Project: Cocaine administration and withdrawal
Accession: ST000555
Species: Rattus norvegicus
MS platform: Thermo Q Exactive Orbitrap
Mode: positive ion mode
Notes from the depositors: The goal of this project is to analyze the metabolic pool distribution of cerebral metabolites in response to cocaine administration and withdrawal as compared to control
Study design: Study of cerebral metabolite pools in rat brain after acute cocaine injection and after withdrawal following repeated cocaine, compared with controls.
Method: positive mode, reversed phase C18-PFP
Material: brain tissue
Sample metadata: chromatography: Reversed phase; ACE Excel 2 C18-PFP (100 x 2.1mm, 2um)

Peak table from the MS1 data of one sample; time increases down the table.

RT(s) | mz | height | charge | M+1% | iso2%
173 | 915.6 | 2.9e4 | - | - | -
173 | 697.9 | 2.8e4 | - | - | -
173 | 797.5 | 2.7e4 | - | - | -
173 | 835.9 | 2.6e4 | - | - | -
173 | 871.1 | 2.6e4 | - | - | -
173 | 991.4 | 2.5e4 | - | - | -
174 | 314.2 | 7.3e4 | - | - | -
174 | 528.9 | 6.7e4 | - | - | -
174 | 822.6 | 6.6e4 | 1 | 58 | -
174 | 831.3 | 6.1e4 | - | - | -
174 | 670.1 | 4.7e4 | - | - | -
174 | 644.6 | 3.9e4 | - | - | -
174 | 632.1 | 3.1e4 | - | - | -
174 | 848.4 | 3.0e4 | - | - | -
174 | 521.3 | 2.9e4 | - | - | -
174 | 777.6 | 2.9e4 | - | - | -
174 | 802.6 | 2.8e4 | - | - | -
174 | 469.1 | 9.2e4 | - | - | -
174 | 445.1 | 9.1e4 | 1 | 29 | -
174 | 645.5 | 6.2e4 | - | - | -
174 | 792.6 | 5.7e4 | - | - | -
174 | 500.7 | 5.6e4 | - | - | -
174 | 695.7 | 5.3e4 | - | - | -
174 | 661.5 | 4.8e4 | 1 | 68 | -
174 | 678.3 | 3.8e4 | - | - | -
174 | 670.7 | 3.6e4 | - | - | -
174 | 837.0 | 3.4e4 | - | - | -
174 | 713.7 | 3.1e4 | - | - | -
174 | 650.6 | 2.6e4 | - | - | -
174 | 730.2 | 2.6e4 | - | - | -
174 | 639.4 | 2.5e4 | - | - | -
174 | 468.4 | 1.0e5 | - | - | -
174 | 679.3 | 8.1e4 | - | - | -
174 | 821.9 | 7.9e4 | - | - | -
174 | 663.5 | 5.2e4 | - | - | -
174 | 756.8 | 4.7e4 | - | - | -
174 | 657.9 | 3.5e4 | - | - | -
174 | 684.8 | 3.4e4 | - | - | -
174 | 859.0 | 3.0e4 | - | - | -
174 | 992.4 | 2.7e4 | - | - | -
175 | 687.5 | 9.3e4 | 1 | 50 | -
175 | 617.2 | 8.6e4 | - | - | -
175 | 665.5 | 7.1e4 | 1 | 61 | -
175 | 834.0 | 6.9e4 | - | - | -
175 | 596.6 | 6.5e4 | - | - | -
175 | 703.2 | 5.2e4 | 1 | 39 | -
175 | 677.3 | 5.0e4 | - | - | -
175 | 809.8 | 4.5e4 | - | - | -
175 | 828.0 | 4.1e4 | - | - | -
175 | 699.3 | 4.1e4 | - | - | -
175 | 849.1 | 3.6e4 | - | - | -
175 | 550.0 | 2.6e4 | - | - | -
175 | 567.1 | 9.6e4 | - | - | -
175 | 831.7 | 8.5e4 | - | - | -
175 | 540.4 | 8.0e4 | - | - | -
175 | 824.0 | 7.6e4 | 1 | 56 | 23
175 | 821.2 | 7.3e4 | - | - | -
175 | 659.7 | 7.1e4 | - | - | -
175 | 663.2 | 4.6e4 | - | - | -
175 | 545.3 | 4.3e4 | - | - | -
175 | 494.1 | 3.9e4 | - | - | -
175 | 716.5 | 3.6e4 | - | - | -
175 | 516.4 | 3.3e4 | - | - | -
175 | 721.1 | 3.1e4 | - | - | -
176 | 727.0 | 9.4e4 | 1 | 54 | -
176 | 820.7 | 7.1e4 | - | - | -
176 | 373.1 | 5.9e4 | 1 | 40 | -
176 | 852.2 | 5.0e4 | - | - | -
176 | 893.6 | 4.9e4 | - | - | -
176 | 691.5 | 4.3e4 | - | - | -
176 | 983.5 | 3.8e4 | - | - | -
176 | 375.2 | 1.3e5 | - | - | -
176 | 488.8 | 1.2e5 | - | - | -
176 | 514.1 | 8.9e4 | - | - | -
176 | 735.9 | 6.3e4 | - | - | -
176 | 748.2 | 5.7e4 | - | - | -
176 | 887.2 | 5.2e4 | - | - | -
176 | 891.2 | 4.4e4 | 1 | 70 | -
176 | 645.2 | 4.2e4 | - | - | -
176 | 862.6 | 4.0e4 | - | - | -
176 | 775.6 | 3.9e4 | - | - | -
176 | 686.3 | 3.7e4 | - | - | -
176 | 827.5 | 3.5e4 | - | - | -
176 | 411.9 | 2.9e4 | - | - | -
176 | 950.7 | 2.8e4 | - | - | -
176 | 557.7 | 2.6e4 | - | - | -
176 | 95.4 | 1.0e5 | - | - | -
176 | 934.4 | 8.6e4 | - | - | -
176 | 866.9 | 8.1e4 | - | - | -
176 | 935.8 | 7.4e4 | 1 | 63 | -
176 | 974.1 | 5.7e4 | - | - | -
176 | 735.2 | 5.5e4 | - | - | -
176 | 276.7 | 5.5e4 | - | - | -
176 | 411.4 | 5.1e4 | - | - | -
176 | 937.6 | 4.9e4 | 1 | 73 | -
176 | 413.8 | 4.5e4 | - | - | -
176 | 977.9 | 3.6e4 | - | - | -
176 | 82.9 | 3.5e4 | - | - | -
176 | 996.8 | 3.4e4 | - | - | -
176 | 908.7 | 3.2e4 | - | - | -
176 | 980.0 | 2.9e4 | - | - | -
176 | 869.4 | 2.9e4 | - | - | -
176 | 946.2 | 2.6e4 | - | - | -
177 | 749.3 | 1.2e5 | - | - | -
177 | 441.8 | 1.1e5 | - | - | -
177 | 513.5 | 9.7e4 | - | - | -
177 | 924.7 | 5.6e4 | - | - | -
177 | 759.5 | 5.3e4 | - | - | -
177 | 705.2 | 5.1e4 | - | - | -
177 | 905.9 | 4.9e4 | - | - | -
177 | 934.9 | 4.9e4 | - | - | -
177 | 919.9 | 4.8e4 | - | - | -
177 | 999.6 | 4.5e4 | - | - | -
177 | 926.5 | 4.2e4 | - | - | -
177 | 954.0 | 4.0e4 | 1 | 83 | -
177 | 885.6 | 4.0e4 | - | - | -
177 | 951.7 | 3.8e4 | - | - | -
177 | 588.7 | 3.6e4 | - | - | -
177 | 977.4 | 3.0e4 | - | - | -
177 | 993.1 | 2.8e4 | - | - | -
177 | 879.3 | 1.2e5 | 1 | 41 | -
177 | 438.8 | 8.6e4 | - | - | -
177 | 746.4 | 7.6e4 | 1 | 57 | -
177 | 842.9 | 7.4e4 | - | - | -
177 | 715.1 | 6.8e4 | - | - | -
177 | 588.1 | 6.3e4 | - | - | -
177 | 784.0 | 5.9e4 | - | - | -
177 | 753.0 | 5.9e4 | - | - | -
177 | 762.6 | 5.5e4 | - | - | -
177 | 788.7 | 5.3e4 | - | - | -
177 | 605.0 | 4.5e4 | - | - | -
177 | 946.7 | 4.4e4 | - | - | -
177 | 939.2 | 4.4e4 | - | - | -
177 | 717.3 | 4.2e4 | - | - | -
177 | 865.9 | 4.2e4 | - | - | -
177 | 738.6 | 4.2e4 | - | - | -
177 | 983.9 | 4.0e4 | 1 | 70 | -
177 | 625.4 | 4.0e4 | - | - | -
177 | 874.4 | 3.9e4 | - | - | -
177 | 721.6 | 3.8e4 | - | - | -
177 | 785.8 | 3.8e4 | - | - | -
177 | 219.2 | 3.6e4 | - | - | -
177 | 960.5 | 3.3e4 | - | - | -
177 | 944.1 | 3.2e4 | - | - | -
177 | 859.7 | 3.2e4 | - | - | -
177 | 502.2 | 2.9e4 | - | - | -
178 | 917.8 | 1.3e5 | 1 | 33 | -
178 | 663.2 | 1.1e5 | 1 | 40 | -
178 | 863.3 | 8.9e4 | 1 | 72 | -
178 | 752.4 | 7.7e4 | - | - | -
178 | 213.0 | 7.1e4 | - | - | -
178 | 712.8 | 6.6e4 | 1 | 37 | -
178 | 882.9 | 6.1e4 | - | - | -
178 | 741.0 | 5.9e4 | - | - | -
178 | 691.0 | 4.9e4 | - | - | -
178 | 671.8 | 4.6e4 | - | - | -
178 | 236.1 | 4.2e4 | - | - | -
178 | 894.9 | 4.1e4 | - | - | -
178 | 791.6 | 4.0e4 | - | - | -
178 | 993.8 | 4.0e4 | - | - | -
178 | 986.7 | 3.8e4 | - | - | -
178 | 842.3 | 3.7e4 | - | - | -
178 | 809.0 | 3.4e4 | - | - | -
178 | 966.9 | 3.3e4 | - | - | -
178 | 783.0 | 3.1e4 | - | - | -
178 | 506.2 | 3.0e4 | - | - | -
178 | 949.5 | 3.0e4 | - | - | -
178 | 548.9 | 2.9e4 | - | - | -
178 | 896.4 | 2.6e4 | - | - | -
178 | 738.0 | 2.5e4 | - | - | -
178 | 142.2 | 1.0e5 | - | - | -
178 | 845.8 | 7.6e4 | - | - | -
178 | 930.3 | 7.3e4 | 1 | 41 | -
178 | 680.1 | 6.2e4 | 1 | 31 | -
178 | 739.7 | 5.7e4 | - | - | -
178 | 615.1 | 5.6e4 | - | - | -
178 | 210.0 | 5.4e4 | - | - | -
178 | 437.4 | 4.9e4 | - | - | -
178 | 706.0 | 4.9e4 | 1 | 68 | -
178 | 686.7 | 4.9e4 | - | - | -
178 | 820.1 | 4.7e4 | - | - | -
178 | 415.3 | 4.4e4 | - | - | -
178 | 870.1 | 4.2e4 | - | - | -
178 | 894.1 | 4.2e4 | - | - | -
178 | 976.2 | 4.0e4 | - | - | -
178 | 143.2 | 3.5e4 | - | - | -
178 | 469.2 | 3.4e4 | - | - | -
178 | 939.8 | 3.3e4 | - | - | -
178 | 543.1 | 3.2e4 | - | - | -
178 | 778.6 | 3.2e4 | - | - | -
178 | 907.5 | 2.9e4 | - | - | -
178 | 669.5 | 2.8e4 | - | - | -
178 | 829.1 | 2.6e4 | - | - | -
178 | 734.5 | 1.2e5 | - | - | -
178 | 640.3 | 1.1e5 | - | - | -
178 | 816.9 | 1.1e5 | 1 | 52 | -
178 | 656.9 | 9.7e4 | - | - | -
178 | 651.7 | 9.4e4 | 1 | 36 | -
178 | 814.5 | 8.8e4 | - | - | -
178 | 875.6 | 5.9e4 | - | - | -
178 | 672.7 | 5.6e4 | - | - | -
178 | 684.9 | 5.4e4 | - | - | -
178 | 606.0 | 5.0e4 | - | - | -
178 | 602.7 | 4.7e4 | - | - | -
178 | 716.6 | 4.7e4 | - | - | -
178 | 718.8 | 4.7e4 | - | - | -
178 | 632.2 | 4.7e4 | - | - | -
178 | 843.3 | 4.6e4 | - | - | -
178 | 806.8 | 4.4e4 | - | - | -
178 | 610.6 | 4.1e4 | - | - | -
178 | 580.5 | 4.1e4 | - | - | -
178 | 893.1 | 4.0e4 | - | - | -
178 | 491.3 | 4.0e4 | - | - | -
178 | 616.0 | 3.8e4 | - | - | -
178 | 658.4 | 3.8e4 | - | - | -
178 | 898.5 | 3.6e4 | - | - | -
178 | 881.7 | 3.5e4 | - | - | -
178 | 733.4 | 3.2e4 | - | - | -
178 | 915.5 | 3.2e4 | - | - | -
178 | 668.7 | 3.1e4 | - | - | -
178 | 622.8 | 3.1e4 | - | - | -
178 | 670.3 | 3.0e4 | - | - | -
178 | 690.2 | 3.0e4 | - | - | -
178 | 832.6 | 2.8e4 | - | - | -
179 | 850.9 | 1.3e5 | - | - | -
179 | 511.0 | 1.2e5 | 1 | 23 | 17
179 | 813.9 | 7.4e4 | 1 | 54 | -
179 | 754.9 | 6.8e4 | - | - | -
179 | 233.2 | 6.3e4 | - | - | -
179 | 812.4 | 4.4e4 | - | - | -
179 | 688.8 | 3.8e4 | - | - | -
179 | 830.4 | 3.8e4 | - | - | -
179 | 250.1 | 3.6e4 | - | - | -
179 | 634.2 | 3.5e4 | - | - | -
179 | 667.3 | 3.4e4 | - | - | -
179 | 671.2 | 3.2e4 | - | - | -
179 | 657.5 | 3.0e4 | - | - | -
179 | 720.9 | 2.7e4 | - | - | -
179 | 653.7 | 6.8e4 | - | - | -
179 | 651.3 | 6.4e4 | - | - | -
179 | 850.3 | 6.1e4 | - | - | -
179 | 809.4 | 4.8e4 | - | - | -
179 | 206.3 | 3.3e4 | - | - | -
179 | 742.1 | 3.1e4 | - | - | -
179 | 911.5 | 2.7e4 | - | - | -
179 | 773.4 | 2.5e4 | - | - | -
180 | 632.7 | 8.0e4 | - | - | -
180 | 695.8 | 7.0e4 | 1 | 66 | -
180 | 801.1 | 6.1e4 | - | - | -
180 | 612.3 | 5.2e4 | - | - | -
180 | 597.8 | 4.6e4 | - | - | -
180 | 575.9 | 4.3e4 | - | - | -
180 | 909.3 | 4.2e4 | - | - | -
180 | 630.6 | 4.0e4 | - | - | -
180 | 544.8 | 3.5e4 | - | - | -
180 | 927.4 | 3.3e4 | - | - | -
180 | 698.2 | 3.2e4 | - | - | -
180 | 572.5 | 2.9e4 | - | - | -
180 | 765.0 | 2.7e4 | - | - | -
180 | 899.5 | 2.6e4 | - | - | -
180 | 584.1 | 7.7e4 | - | - | -
180 | 800.5 | 7.6e4 | - | - | -
180 | 708.2 | 4.9e4 | - | - | -
180 | 827.3 | 3.6e4 | - | - | -
180 | 645.2 | 3.6e4 | - | - | -
180 | 863.8 | 2.7e4 | - | - | -
180 | 352.3 | 8.1e4 | 1 | 28 | -
180 | 747.3 | 5.2e4 | - | - | -
180 | 928.3 | 5.0e4 | - | - | -
180 | 611.7 | 4.4e4 | - | - | -
180 | 569.1 | 4.1e4 | - | - | -
180 | 624.7 | 3.1e4 | - | - | -
180 | 726.3 | 3.1e4 | - | - | -
180 | 725.3 | 3.0e4 | - | - | -
180 | 925.6 | 2.8e4 | - | - | -
180 | 576.9 | 2.7e4 | - | - | -
181 | 841.3 | 8.4e4 | 1 | 32 | -
181 | 811.8 | 6.2e4 | - | - | -
181 | 654.4 | 3.9e4 | - | - | -
181 | 262.2 | 3.4e4 | - | - | -
181 | 803.8 | 3.2e4 | - | - | -
181 | 723.0 | 2.8e4 | - | - | -
181 | 625.7 | 2.6e4 | - | - | -
181 | 759.1 | 2.5e4 | - | - | -
181 | 216.1 | 9.8e4 | - | - | -
181 | 279.1 | 9.6e4 | - | - | -
181 | 728.5 | 9.5e4 | - | - | -
181 | 682.3 | 8.2e4 | - | - | -
181 | 711.1 | 7.4e4 | 1 | 57 | -
181 | 280.2 | 6.0e4 | 1 | 30 | -
181 | 586.4 | 4.5e4 | - | - | -
181 | 607.1 | 4.3e4 | - | - | -
181 | 626.8 | 3.5e4 | - | - | -
181 | 978.7 | 2.8e4 | - | - | -
182 | 595.1 | 1.1e5 | - | - | -
182 | 730.4 | 6.9e4 | - | - | -
182 | 807.3 | 3.0e4 | - | - | -
182 | 757.2 | 2.6e4 | - | - | -
182 | 731.2 | 7.4e4 | 1 | 58 | -
182 | 704.7 | 5.2e4 | - | - | -
182 | 614.7 | 4.5e4 | - | - | -
182 | 628.2 | 4.2e4 | - | - | -
182 | 642.9 | 3.9e4 | - | - | -
182 | 806.8 | 3.9e4 | - | - | -
182 | 912.7 | 3.7e4 | - | - | -
182 | 742.6 | 3.7e4 | - | - | -
182 | 837.8 | 3.3e4 | 1 | 40 | -
182 | 571.3 | 3.3e4 | - | - | -
182 | 333.2 | 2.6e4 | - | - | -
182 | 674.0 | 9.5e4 | - | - | -
182 | 673.2 | 8.8e4 | - | - | -
182 | 603.2 | 6.8e4 | - | - | -
182 | 347.2 | 6.2e4 | - | - | -
182 | 680.7 | 5.4e4 | - | - | -
182 | 576.5 | 4.6e4 | - | - | -
182 | 781.0 | 4.4e4 | - | - | -
182 | 348.3 | 4.1e4 | - | - | -
182 | 328.1 | 3.6e4 | - | - | -
182 | 462.2 | 3.4e4 | - | - | -
182 | 600.2 | 3.4e4 | - | - | -
182 | 573.7 | 3.0e4 | - | - | -
182 | 653.7 | 2.8e4 | - | - | -
182 | 634.7 | 2.8e4 | - | - | -
182 | 948.3 | 2.8e4 | - | - | -
182 | 790.5 | 2.7e4 | - | - | -
182 | 857.4 | 2.7e4 | - | - | -
182 | 707.6 | 2.7e4 | - | - | -
182 | 572.2 | 2.5e4 | - | - | -
183 | 346.2 | 9.9e4 | - | - | -
183 | 897.5 | 8.2e4 | 1 | 50 | -
183 | 760.1 | 7.7e4 | - | - | -
183 | 756.3 | 6.2e4 | - | - | -
183 | 958.6 | 5.3e4 | - | - | -
183 | 614.1 | 5.0e4 | - | - | -
183 | 692.4 | 4.3e4 | - | - | -
183 | 681.5 | 4.1e4 | - | - | -
183 | 807.7 | 4.0e4 | - | - | -
183 | 225.2 | 3.6e4 | - | - | -
183 | 605.5 | 3.2e4 | - | - | -
183 | 864.2 | 3.1e4 | 1 | 83 | -
183 | 563.9 | 2.9e4 | - | - | -
183 | 629.8 | 2.6e4 | - | - | -
183 | 548.5 | 8.9e4 | 1 | 23 | -
183 | 778.3 | 6.4e4 | 1 | 65 | -
183 | 765.3 | 5.6e4 | - | - | -
183 | 737.0 | 5.2e4 | - | - | -
183 | 720.6 | 4.9e4 | - | - | -
183 | 931.8 | 4.4e4 | - | - | -
183 | 783.5 | 3.8e4 | - | - | -
183 | 650.0 | 3.7e4 | - | - | -
183 | 703.3 | 3.6e4 | - | - | -
183 | 756.9 | 3.6e4 | - | - | -
183 | 806.3 | 3.3e4 | - | - | -
183 | 810.0 | 3.2e4 | - | - | -
183 | 274.1 | 2.9e4 | - | - | -
183 | 852.1 | 2.7e4 | - | - | -
183 | 965.4 | 2.5e4 | - | - | -
184 | 211.2 | 6.0e4 | - | - | -
184 | 779.9 | 4.9e4 | - | - | -
184 | 174.2 | 4.0e4 | - | - | -
184 | 837.0 | 4.0e4 | - | - | -
184 | 547.7 | 3.9e4 | - | - | -
184 | 740.0 | 3.4e4 | - | - | -
184 | 758.7 | 3.3e4 | - | - | -
184 | 100.2 | 3.3e4 | - | - | -
184 | 666.2 | 3.3e4 | - | - | -
184 | 782.5 | 3.2e4 | - | - | -
184 | 999.3 | 3.1e4 | - | - | -
184 | 627.4 | 3.1e4 | - | - | -
184 | 633.5 | 2.8e4 | - | - | -
184 | 904.4 | 2.8e4 | - | - | -
184 | 784.0 | 8.3e4 | 1 | 74 | -
184 | 724.7 | 5.8e4 | - | - | -
184 | 592.0 | 5.2e4 | - | - | -
184 | 780.2 | 3.4e4 | - | - | -
184 | 322.1 | 3.2e4 | - | - | -
184 | 821.4 | 3.1e4 | - | - | -
184 | 839.6 | 2.8e4 | - | - | -
184 | 649.3 | 8.4e4 | - | - | -
184 | 772.8 | 5.9e4 | - | - | -
184 | 931.4 | 5.1e4 | - | - | -
184 | 550.3 | 5.1e4 | - | - | -
184 | 796.8 | 4.2e4 | - | - | -
184 | 741.2 | 3.2e4 | - | - | -
184 | 781.7 | 3.0e4 | - | - | -
185 | 981.5 | 8.4e4 | - | - | -
185 | 578.5 | 6.6e4 | 1 | 31 | -
185 | 735.5 | 6.4e4 | - | - | -
185 | 796.0 | 3.9e4 | - | - | -
185 | 867.1 | 3.7e4 | - | - | -
185 | 665.4 | 3.0e4 | - | - | -
185 | 619.3 | 3.0e4 | - | - | -
185 | 332.3 | 2.8e4 | - | - | -
185 | 794.7 | 6.1e4 | - | - | -
185 | 746.8 | 5.5e4 | - | - | -
185 | 481.5 | 4.4e4 | - | - | -
185 | 459.3 | 4.0e4 | - | - | -
185 | 279.2 | 3.9e4 | - | - | -
185 | 670.0 | 3.6e4 | - | - | -
185 | 999.6 | 3.1e4 | - | - | -
